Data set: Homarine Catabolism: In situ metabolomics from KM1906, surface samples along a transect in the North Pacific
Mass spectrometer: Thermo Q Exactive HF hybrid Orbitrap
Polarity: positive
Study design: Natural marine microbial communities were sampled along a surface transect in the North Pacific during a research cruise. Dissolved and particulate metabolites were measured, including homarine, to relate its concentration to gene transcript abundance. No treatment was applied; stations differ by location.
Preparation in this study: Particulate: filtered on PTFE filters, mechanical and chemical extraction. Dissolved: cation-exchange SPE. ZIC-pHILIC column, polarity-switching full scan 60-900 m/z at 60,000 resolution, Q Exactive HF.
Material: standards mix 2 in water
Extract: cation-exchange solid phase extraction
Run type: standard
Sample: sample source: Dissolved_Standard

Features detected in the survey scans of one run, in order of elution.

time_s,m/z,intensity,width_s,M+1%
633,304.125,2.0e4,6,-
634,191.091,1.2e5,15,17
634,481.252,2.8e4,8,-
634,232.114,2.1e4,8,-
635,208.118,7.8e4,13,-
635,348.060,6.4e4,17,-
635,319.107,4.2e4,19,-
635,201.076,4.0e4,15,-
635,452.217,3.7e4,16,-
635,168.113,3.3e4,13,-
635,814.188,2.6e4,12,-
635,652.123,2.6e4,7,-
635,279.085,2.0e4,14,-
636,630.141,4.5e4,15,-
636,240.142,3.1e4,10,-
636,449.118,2.5e4,12,-
636,525.216,2.3e4,10,-
637,390.018,1.6e5,19,-
637,320.103,3.1e4,18,-
637,116.053,2.8e4,71,-
637,225.073,2.8e4,15,-
637,469.115,2.8e4,81,-
637,183.161,2.2e4,60,-
637,97.017,7.2e4,85,-
637,563.984,2.9e4,16,-
637,242.072,2.4e4,15,-
638,412.001,4.0e4,14,-
638,325.086,2.7e4,9,-
638,466.054,2.4e4,11,-
638,235.055,2.1e4,11,-
638,391.058,2.1e4,10,-
638,319.069,2.1e4,9,-
638,362.984,2.0e4,80,-
639,424.263,3.9e4,41,-
640,140.037,3.5e4,13,-
640,307.075,3.5e4,9,-
640,399.891,2.0e4,10,-
641,242.046,1.7e5,16,-
641,400.888,7.1e4,14,-
641,137.984,7.1e4,20,-
